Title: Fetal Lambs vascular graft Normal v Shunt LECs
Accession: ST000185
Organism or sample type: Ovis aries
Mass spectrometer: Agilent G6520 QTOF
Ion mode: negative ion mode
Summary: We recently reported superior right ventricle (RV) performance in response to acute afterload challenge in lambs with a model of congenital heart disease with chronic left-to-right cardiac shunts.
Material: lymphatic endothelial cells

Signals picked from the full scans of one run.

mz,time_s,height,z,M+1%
274.883,1411,1.5e3,-,-
191.006,1411,8.7e2,-,-
264.035,1412,1.4e3,-,-
171.137,1412,1.3e3,-,-
866.004,1413,9.2e2,-,-
442.856,1413,8.8e2,-,-
214.916,1413,7.9e2,-,-
380.904,1414,8.8e2,-,-
416.807,1415,8.3e2,-,-
396.217,1416,1.0e3,-,-
250.019,1416,9.4e2,-,-
168.962,1416,8.6e2,-,-
519.853,1416,8.0e2,-,-
280.937,1417,1.1e3,-,-
323.006,1417,8.5e2,-,-
311.167,1417,8.4e2,-,-
500.852,1418,1.4e3,-,-
325.183,1418,1.0e3,-,-
122.032,1418,9.8e2,-,-
196.878,1419,1.4e3,-,-
176.975,1419,1.0e3,-,-
134.965,1419,9.8e2,-,-
254.950,1419,8.5e2,-,-
218.925,1420,1.1e3,-,-
168.836,1420,9.5e2,-,-
201.024,1421,1.4e3,-,-
353.855,1421,8.0e2,-,-
1062.017,1422,9.2e2,-,-
176.929,1423,1.4e3,-,-
294.886,1423,1.2e3,-,-
496.882,1424,8.8e2,-,-
209.004,1424,8.5e2,-,-
243.968,1425,8.5e2,-,-
445.183,1425,8.1e2,-,-
193.020,1426,1.5e3,-,-
415.866,1426,1.0e3,-,-
656.795,1426,9.6e2,-,-
579.811,1427,1.2e3,-,-
430.836,1427,1.1e3,-,-
257.925,1427,9.0e2,-,-
193.012,1428,1.5e3,-,-
280.942,1428,9.5e2,-,-
163.005,1428,8.4e2,-,-
166.021,1429,8.5e2,-,-
956.983,1430,1.4e3,-,-
194.883,1431,1.7e3,-,-
656.789,1431,1.1e3,-,-
253.028,1431,8.4e2,-,-
222.027,1432,1.4e3,-,-
205.014,1432,1.0e3,-,-
462.899,1432,7.9e2,-,-
318.892,1433,1.1e3,-,-
264.032,1434,1.3e3,-,-
256.895,1434,1.2e3,-,-
455.833,1434,9.0e2,-,-
380.908,1434,8.8e2,-,-
251.016,1435,1.0e3,-,-
300.990,1435,9.5e2,-,-
260.917,1435,9.4e2,-,-
408.860,1436,1.5e3,-,-
252.906,1436,1.5e3,-,-
434.872,1436,1.2e3,-,-
176.972,1436,1.1e3,-,-
280.236,1436,9.4e2,-,-
433.294,1437,1.2e3,-,-
305.215,1437,1.0e3,-,-
198.954,1437,8.8e2,-,-
210.915,1438,8.1e2,-,-
223.021,1439,1.6e3,-,-
253.025,1439,9.1e2,-,-
519.848,1441,1.0e3,-,-
596.810,1441,8.5e2,-,-
560.802,1441,8.0e2,-,-
416.869,1442,8.7e2,-,-
192.992,1443,1.6e3,-,-
278.946,1443,1.2e3,-,-
638.781,1444,1.2e3,-,-
448.887,1444,8.6e2,-,-
138.942,1444,8.4e2,-,-
134.969,1445,1.1e3,-,-
443.255,1445,8.2e2,-,-
233.922,1446,1.2e3,-,-
176.969,1447,1.1e3,-,-
430.835,1448,1.2e3,-,-
233.041,1448,1.1e3,-,-
300.995,1448,9.5e2,-,-
462.893,1448,8.3e2,-,-
406.864,1449,1.0e3,-,-
441.866,1449,9.5e2,-,-
171.134,1450,8.7e2,-,-
1176.231,1451,8.0e2,-,-
223.020,1453,1.5e3,-,-
259.921,1453,1.1e3,-,-
656.794,1453,1.0e3,-,-
318.896,1453,9.6e2,-,-
380.900,1453,8.4e2,-,-
248.970,1454,1.1e3,-,-
445.182,1454,8.4e2,-,-
305.219,1454,8.3e2,-,-
116.072,1454,7.9e2,-,-
